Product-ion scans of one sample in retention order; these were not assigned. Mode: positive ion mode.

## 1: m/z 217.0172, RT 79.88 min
114.0667	50
115.0203	59
155.0803	138
157.0539	999
157.9970	85
159.1224	73
172.1024	43
173.0330	389
174.0264	64
175.1500	68
176.0478	54
199.1216	296

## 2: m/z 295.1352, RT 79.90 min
123.0916	74
179.0893	204
207.1960	98
221.2582	63
235.1432	248
236.1031	82
237.0749	287
249.2146	124
251.1656	52
253.2409	135
259.2271	138
276.2572	85
277.2059	999
278.1673	129

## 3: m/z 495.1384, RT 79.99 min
259.0648	999
383.1407	134
439.2032	496

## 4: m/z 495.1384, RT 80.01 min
259.0376	999
383.2144	51
413.0742	59
435.3256	125
437.2758	79
439.2728	929
476.4380	137
477.4454	198

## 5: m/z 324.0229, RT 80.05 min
179.0269	60
222.9767	186
238.9997	50
264.0033	434
264.9872	999

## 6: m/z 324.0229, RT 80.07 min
178.9930	333
181.0982	116
235.2964	127
262.2883	96
264.2051	447
265.1854	280
280.2383	116
281.1905	94
282.2850	122
287.2473	107
288.3210	119
305.2975	999
306.2600	901
307.2701	330

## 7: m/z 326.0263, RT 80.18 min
222.9933	60
223.9781	160
224.9788	744
266.0058	353
266.9893	999

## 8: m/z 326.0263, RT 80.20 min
181.0827	284
223.2451	121
241.1750	159
263.3140	113
265.1568	228
266.0636	991
267.1631	403
268.1924	194
281.2969	109
283.1779	208
289.3572	247
307.2829	951
308.2851	999
309.2461	373

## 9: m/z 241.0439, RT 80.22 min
180.0927	60
181.0020	999
181.9823	425
183.1007	49
195.1930	68
199.0626	75
205.2355	69
222.1884	71
223.2370	355

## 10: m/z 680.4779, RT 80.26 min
109.0977	224
133.0849	326
163.1003	278
375.3526	249
393.2554	257
400.1715	258
419.1676	264
451.2886	277
512.2719	334
550.3171	595
559.0972	256
599.8906	273
606.3782	999

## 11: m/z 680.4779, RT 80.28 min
568.4497	109
574.3340	87
595.0853	266
598.3781	112
599.0803	110
620.4117	343
621.3049	120
622.4937	370
623.2200	175
624.5839	284
644.8968	94
661.8124	285
662.6959	999
663.6123	605

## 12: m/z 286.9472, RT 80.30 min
105.0021	999
177.0879	68
205.0451	128
217.2261	81
227.0564	171
228.1671	60
228.9491	211
243.1199	83
245.0126	67
251.2239	116
259.2300	69
268.1596	136
269.2432	328
270.1913	95

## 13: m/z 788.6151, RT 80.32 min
183.9875	999
506.3947	60
531.5472	60
552.6907	429
603.6757	132
647.7186	82
703.3539	108
728.6872	121
729.6451	178
730.8638	114
745.6379	129
769.8843	131
770.7540	257
771.6959	91

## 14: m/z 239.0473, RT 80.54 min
116.9680	400
117.9713	178
138.0005	296
162.0005	151
179.0270	484
180.9950	225
182.1537	44
195.0362	478
196.0396	999
197.0403	273

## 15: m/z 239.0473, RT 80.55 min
179.0101	739
182.1667	56
195.0360	497
196.0445	999
197.0341	258
220.2143	43
221.1534	222
222.2155	53

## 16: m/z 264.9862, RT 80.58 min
221.9926	72
222.9766	999
223.9781	311
224.9789	43
264.9868	793

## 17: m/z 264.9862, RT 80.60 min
109.0495	117
127.1275	95
150.0667	86
165.2133	113
177.1287	141
181.0528	194
191.1389	103
204.0274	139
205.0573	256
207.1153	178
223.0414	166
229.2306	115
246.2575	374
247.2046	999

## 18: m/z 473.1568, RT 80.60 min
95.0857	44
103.0752	128
104.9921	179
107.9663	43
116.9678	173
195.0361	999
237.0826	222
263.0441	50
296.9417	82
305.0925	167
320.9670	49
361.1567	601
417.2185	774

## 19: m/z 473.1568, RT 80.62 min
195.0245	117
237.0508	999
385.3867	67
388.2504	41
391.1467	62
399.3557	49
413.2639	147
415.2447	126
417.2727	818
437.3293	46
455.4403	247
456.2341	76

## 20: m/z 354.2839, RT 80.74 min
103.0109	999
175.0593	522
318.3051	50
336.3356	244
337.2799	241

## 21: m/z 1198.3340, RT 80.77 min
590.6068	234
912.1337	204
920.8603	248
942.4631	205
998.9991	218
1016.8757	214
1080.7153	338
1125.7683	184
1138.5707	415
1140.2188	226
1153.3883	182
1171.2114	332
1180.1636	999
1181.0630	226

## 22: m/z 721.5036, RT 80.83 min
184.0011	727
469.4910	233
533.4706	192
594.5076	171
597.4866	292
639.1500	207
661.3843	968
663.5403	583
677.1567	230
679.6492	247
685.5635	268
702.7998	576
703.6835	999
704.5964	788

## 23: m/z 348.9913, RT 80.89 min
187.0938	94
266.9997	152
275.2988	60
288.2159	83
289.0826	208
291.0711	259
303.2234	88
305.2187	108
307.2917	87
313.2970	59
321.3261	60
330.4039	115
331.2581	999
332.0881	225

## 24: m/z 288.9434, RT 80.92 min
104.9921	999
106.0860	380
172.9717	180
174.9145	121
227.2005	197
229.0336	55

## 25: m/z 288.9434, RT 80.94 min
88.0884	263
104.9288	758
106.0253	999
191.1201	64
207.1380	46
227.2111	450
228.2336	72
229.1731	165
231.0704	133
242.1957	54
246.1440	65
247.1704	192
270.2834	229
271.2270	460

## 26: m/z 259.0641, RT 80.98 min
156.8882	793
159.0478	78
161.0578	79
176.1484	112
189.0545	79
199.1238	102
199.9823	96
201.2247	119
215.1291	139
217.0234	999
223.0788	177
240.1771	163
241.1345	701
242.1591	313

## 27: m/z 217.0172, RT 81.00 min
58.9751	186
111.0021	86
114.0951	51
115.0788	75
155.1157	244
157.0279	999
157.9348	73
173.1157	279
175.0953	120
175.8701	58
181.1503	48
199.1380	337

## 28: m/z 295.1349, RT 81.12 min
123.0447	70
137.1014	51
179.0369	162
181.1700	51
207.1313	61
233.1376	63
234.9532	287
236.1682	63
237.0657	393
249.1843	100
253.0817	102
259.2236	54
277.1781	999
278.1692	131

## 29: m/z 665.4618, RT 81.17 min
352.3936	999
353.3972	239
356.3899	131
440.2077	96
441.2056	101
495.2670	93
496.2691	489
497.2718	823
548.8689	295
552.3321	163
553.3351	399
609.3960	94
646.7222	350
647.7270	212

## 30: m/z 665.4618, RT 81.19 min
552.3935	95
553.3711	203
607.1039	109
608.4632	224
609.4513	999
646.8589	164
647.7255	202
648.6081	50

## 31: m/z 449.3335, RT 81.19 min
95.0842	223
104.9911	348
137.9996	377
149.0230	383
150.0269	308
161.9999	376
179.0266	999
181.9067	219
218.0943	236
265.9928	222
266.0104	224
266.9883	369
367.1765	234
431.3968	560

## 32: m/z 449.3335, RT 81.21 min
99.0658	177
141.0085	423
142.0661	285
290.1214	338
291.0968	441
308.3042	139
309.2785	159
367.1577	154
389.2333	517
391.2973	466
407.2678	126
413.3865	157
431.4937	999
432.3841	144

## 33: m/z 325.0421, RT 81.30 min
223.9782	104
224.9789	455
266.0060	399
266.9894	999

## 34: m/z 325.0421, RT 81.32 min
181.1062	210
193.0963	100
211.1188	103
213.1755	82
237.1791	99
251.1935	89
265.1391	234
266.0441	999
267.1555	382
284.2937	106
290.2894	101
307.2205	767
308.2339	722
309.2876	438

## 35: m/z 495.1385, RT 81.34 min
259.0648	999
383.1404	204
439.2031	553

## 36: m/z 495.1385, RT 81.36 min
259.0141	999
383.2156	48
413.2733	40
435.3179	116
437.3515	56
439.2290	907
476.4335	132
477.3824	206

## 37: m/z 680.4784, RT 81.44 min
535.6780	120
595.2763	291
599.3405	180
619.7455	168
620.5662	295
621.3972	348
622.4661	304
623.2510	324
624.4758	311
644.5510	222
645.6521	124
661.7011	155
662.6305	999
663.5567	643

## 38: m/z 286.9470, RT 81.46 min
104.9508	999
177.1292	65
204.9991	155
225.2015	44
226.9928	117
228.1590	42
229.0061	196
244.1615	106
245.0997	88
250.2696	42
251.2114	86
252.2343	48
268.1294	146
269.1369	409

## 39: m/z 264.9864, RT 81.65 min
221.9928	61
222.9768	999
223.9783	333
224.9792	47
264.9870	803

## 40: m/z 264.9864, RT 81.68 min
137.0369	99
151.1174	71
177.1107	72
181.0406	95
191.0643	69
205.0968	151
207.0626	184
219.1812	155
221.1981	85
223.0765	70
229.1971	83
246.1179	324
247.1652	999
248.1687	82

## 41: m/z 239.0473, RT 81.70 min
116.9679	422
117.9712	187
138.0005	350
156.0111	40
162.0004	165
179.0270	536
180.9950	249
182.1537	76
195.0361	458
196.0396	999
197.0405	373

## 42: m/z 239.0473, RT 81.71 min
179.0337	550
195.0654	506
196.0628	999
197.0549	226
221.1801	212

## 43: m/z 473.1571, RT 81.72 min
100.1130	40
103.0754	141
104.9920	151
116.9691	45
195.0361	860
195.0984	43
237.0832	452
296.9427	60
361.1570	361
363.4090	41
383.4504	40
399.1985	58
417.2190	999

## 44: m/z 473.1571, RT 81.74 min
195.0700	112
237.0816	999
388.1363	48
391.3042	43
413.2102	172
415.3333	92
417.2972	758
455.4415	224
456.4630	44

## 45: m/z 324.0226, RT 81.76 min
179.0269	44
222.9770	246
239.0002	55
264.0034	425
264.9873	999

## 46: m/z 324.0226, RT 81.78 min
178.9886	162
235.2256	102
261.2267	133
263.2861	200
264.0812	385
265.0952	221
279.1995	84
281.1676	89
282.1363	82
287.2587	84
288.2757	110
305.2270	825
306.2063	999
307.2987	153

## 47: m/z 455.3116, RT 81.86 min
195.1234	126
267.1786	161
315.2694	242
325.1870	141
329.2731	246
373.1300	342
381.3199	144
395.3083	491
397.0148	453
419.3765	157
436.4673	126
437.5179	999
438.4571	192
446.4889	131

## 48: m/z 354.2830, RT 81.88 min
103.0183	999
175.0165	492
336.3214	227
337.2536	265

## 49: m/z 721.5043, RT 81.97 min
183.9905	672
575.7052	154
580.6110	168
597.7153	178
617.4780	176
636.3654	156
637.2469	176
639.3668	240
660.8900	227
661.7291	679
663.2839	355
702.7637	386
703.7253	999
704.6744	453

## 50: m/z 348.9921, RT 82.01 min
123.1220	66
186.9945	66
267.0369	192
286.2265	71
287.2373	63
289.2101	226
291.1805	161
306.1309	121
307.3718	59
313.3107	117
321.3390	127
330.3912	200
331.3619	999
332.3809	59

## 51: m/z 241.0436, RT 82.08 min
181.0275	999
181.9470	558
183.0818	56
195.2157	60
199.1040	80
205.1830	90
222.1212	110
223.1791	418

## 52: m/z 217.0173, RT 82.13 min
59.0826	57
114.0969	52
115.0504	50
155.0421	226
157.0500	999
158.0068	88
173.0770	392
174.1249	45
175.1271	48
176.0588	141
199.2010	332
200.2362	49

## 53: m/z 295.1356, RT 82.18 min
123.0473	87
137.1179	85
179.0127	127
181.1374	87
207.1884	65
221.1375	51
223.2068	60
234.2745	86
235.1976	222
237.1221	414
249.2806	145
259.2902	212
277.2146	999
278.2366	118

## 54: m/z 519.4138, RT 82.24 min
434.1413	118
435.1492	86
437.2132	72
445.4238	139
457.4796	64
459.2909	461
460.4132	65
461.2974	287
473.4053	142
477.2806	73
483.4037	148
501.4841	999
502.4950	208
510.9046	65

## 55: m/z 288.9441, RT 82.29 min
104.9921	999
106.0861	369
172.9715	136
174.9145	81
227.2005	159
229.0336	48

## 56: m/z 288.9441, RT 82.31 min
88.0095	272
104.9512	804
105.9978	999
207.0258	120
227.1796	379
228.0581	90
228.9848	247
230.0686	82
231.0378	197
243.2787	90
246.1306	129
270.2285	305
271.2032	592
272.2769	99

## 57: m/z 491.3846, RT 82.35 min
270.2420	71
329.2937	55
385.3019	71
403.4164	89
405.6677	60
409.1130	169
431.2319	604
433.2892	199
447.4323	66
450.0365	73
455.5550	56
473.4561	999
474.4166	248
482.4526	67

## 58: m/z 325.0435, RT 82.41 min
223.9784	88
224.9791	344
266.0061	403
266.9896	999

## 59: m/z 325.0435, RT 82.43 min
181.1136	195
193.1830	150
251.1343	167
252.2702	113
265.1767	398
266.0624	947
267.0914	315
268.1875	233
284.2931	131
289.3601	151
290.3322	234
307.2459	999
308.3376	859
309.3037	421

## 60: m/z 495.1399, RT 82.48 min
259.0648	999
383.1411	103
439.2031	446

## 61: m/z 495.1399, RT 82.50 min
259.0367	999
383.1646	64
413.2826	80
435.3718	85
439.2375	821
476.4749	92
477.4275	187

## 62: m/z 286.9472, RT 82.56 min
104.9921	999
177.0677	114

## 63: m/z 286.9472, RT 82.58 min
104.9420	999
128.9309	61
177.1352	70
195.1440	68
204.9809	150
226.2787	107
227.1046	202
228.9038	250
243.1250	177
244.1411	104
245.1472	106
268.2669	220
269.1682	391
270.2136	100

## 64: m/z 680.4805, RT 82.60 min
564.4567	90
567.4274	90
593.7560	88
595.3353	236
598.5491	107
619.8237	87
620.6476	422
622.2814	381
623.2221	247
624.5040	386
645.5200	108
662.0392	297
662.6673	999
663.5439	561

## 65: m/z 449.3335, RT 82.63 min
104.9922	386
137.9995	314
149.0233	271
150.0265	322
179.0266	999
200.1816	244
266.9871	358
268.2688	280
303.9877	236
379.1511	305
389.2343	419
391.2265	412
431.3988	279
431.4279	240

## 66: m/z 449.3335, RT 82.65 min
141.0817	236
142.1526	212
290.2324	289
291.1785	348
308.3162	132
309.3557	160
361.3461	124
364.1529	94
367.3538	117
389.3562	411
391.2804	216
430.8289	119
431.4784	999
432.4500	211

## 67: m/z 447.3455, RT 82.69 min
85.0406	343
99.0466	260
141.0338	998
148.9374	161
289.1475	999
307.1711	550
429.3806	70

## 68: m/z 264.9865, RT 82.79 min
221.9924	64
222.9765	999
223.9780	318
224.9789	46
264.9867	792

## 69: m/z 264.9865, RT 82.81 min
105.0690	86
151.1722	72
163.1151	56
165.1759	86
181.1286	60
191.1710	71
204.1128	102
205.1833	209
207.1166	152
219.2369	81
229.2817	78
246.2392	241
247.2103	999
248.2895	62

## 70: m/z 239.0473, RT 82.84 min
116.9679	347
117.9713	165
138.0004	161
162.0003	85
179.0269	253
180.9951	105
195.0361	485
196.0395	999
197.0405	206

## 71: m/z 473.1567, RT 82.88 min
103.0751	100
104.9922	149
109.1011	65
116.9678	205
123.1153	46
195.0361	999
237.0831	194
296.9411	114
305.0930	127
320.9701	42
361.1570	642
363.1710	57
386.8500	47
417.2186	662

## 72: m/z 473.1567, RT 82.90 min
194.9324	90
237.0515	999
385.3487	40
387.1907	41
388.1838	49
391.1658	73
399.2797	65
413.2872	146
415.2719	92
417.2570	787
454.4034	156
455.3974	266
456.3301	63

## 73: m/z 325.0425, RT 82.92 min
181.0589	77
193.1418	86
237.1597	100
243.1289	115
264.2400	127
265.0973	696
266.1351	150
267.1362	338
279.2934	109
283.2364	164
289.2919	165
306.2385	464
307.2924	999
308.2820	130

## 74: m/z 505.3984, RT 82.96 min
389.2492	63
417.4147	84
420.2760	89
421.3137	67
423.1306	183
431.2995	64
433.2585	61
445.3146	301
446.2347	81
447.2695	266
461.5043	81
487.4172	999
488.4730	352
497.2260	261

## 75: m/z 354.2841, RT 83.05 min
103.0542	999
175.0843	446
312.3434	43
336.4024	170
337.3154	239

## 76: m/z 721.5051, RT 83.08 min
184.0731	999
185.0772	105

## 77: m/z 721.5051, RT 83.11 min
184.0480	593
397.4339	196
533.5007	180
597.6256	301
636.2595	298
639.2188	181
647.6134	165
661.4830	934
662.4360	206
663.4757	623
685.6581	295
702.6911	332
703.6553	999
704.5759	300

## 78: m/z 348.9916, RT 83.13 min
104.9921	999
123.1161	225
131.9544	200
167.1963	179
179.1103	216
184.9858	708
205.9504	165
236.0812	182
279.7547	212
285.8757	215
288.9825	441
330.2820	270
331.2478	297

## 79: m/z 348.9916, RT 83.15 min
221.2015	107
243.1129	87
249.2334	124
261.2182	132
267.0544	123
289.1721	404
291.1079	329
305.2240	177
307.2172	138
313.3569	105
321.3714	126
330.3694	215
331.2972	999
332.3597	169

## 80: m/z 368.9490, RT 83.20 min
104.9921	999
106.0860	62
237.1095	46
283.9089	66
286.9477	56
327.0775	76

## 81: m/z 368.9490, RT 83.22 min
135.0437	45
187.0283	63
237.1362	59
286.9471	999
295.1992	53
308.2663	108
309.1246	279
310.1241	73
311.0239	101
327.1322	143
333.2821	71
350.2942	298
351.2609	390
352.1965	81

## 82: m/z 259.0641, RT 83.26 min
131.1252	52
157.0093	340
177.0585	132
198.1519	81
199.1415	114
201.1434	54
215.1848	140
216.1302	195
217.0180	999
224.1280	42
231.2239	92
240.2734	191
241.1273	691
242.1431	200

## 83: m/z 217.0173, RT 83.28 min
111.0102	69
133.1508	56
135.1014	60
155.0005	231
156.1462	51
157.1072	999
157.9385	185
173.0102	417
174.0237	54
175.0617	155
176.0074	103
189.2101	69
198.1251	146
199.1265	509

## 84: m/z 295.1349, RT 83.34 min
149.0619	67
159.1436	64
179.1198	231
221.1767	88
235.2190	303
237.1279	442
239.2142	62
249.2852	84
253.1722	90
259.2664	131
267.2221	61
276.3115	86
277.2176	999
278.2738	219

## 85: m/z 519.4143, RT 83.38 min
263.2166	80
421.6557	75
431.3608	171
434.3298	85
437.1983	177
445.3357	160
459.3053	389
460.2817	78
461.4183	369
462.2343	84
475.4603	90
483.5678	95
501.4833	999
502.4046	144

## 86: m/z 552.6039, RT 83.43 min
270.3194	62
296.3449	571
313.2961	66
352.4341	66
370.9796	52
467.3981	76
470.4629	227
492.3922	150
493.4286	60
494.5050	83
495.3807	119
496.3718	498
534.7196	999
535.6407	979

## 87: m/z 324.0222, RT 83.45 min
222.9765	394
239.0004	50
264.0031	408
264.9869	999

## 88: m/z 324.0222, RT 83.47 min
123.1445	77
137.1172	69
179.0008	183
180.0442	114
235.1875	129
238.9993	189
263.1454	272
264.0962	343
265.1439	307
279.2128	105
295.2981	74
305.2973	696
306.2213	999
307.2317	195

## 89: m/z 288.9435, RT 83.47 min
104.9921	999
106.0860	342
172.9716	151
174.9146	75
227.2006	161
229.0336	58

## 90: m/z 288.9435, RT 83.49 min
88.1046	344
104.8765	719
106.0631	999
149.0297	99
226.2328	106
227.2071	524
228.2266	168
229.1161	281
231.0856	140
243.2297	108
247.2124	127
270.2656	215
271.1772	420
272.2428	99

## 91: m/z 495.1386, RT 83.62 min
259.0093	999
383.2104	65
435.2650	125
437.3315	56
439.2254	834
476.4239	112
477.4308	193
478.4224	41

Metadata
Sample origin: Homo sapiens
Mass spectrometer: LTQ Orbitrap Velos
Preparation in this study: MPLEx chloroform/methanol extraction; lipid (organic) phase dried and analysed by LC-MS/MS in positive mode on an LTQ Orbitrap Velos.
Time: 0 hours
Material: Calu-3 2B4 cells
Treatment: MERS-CoV delta4b mutant infection
Method: lipidomics, positive mode
Study: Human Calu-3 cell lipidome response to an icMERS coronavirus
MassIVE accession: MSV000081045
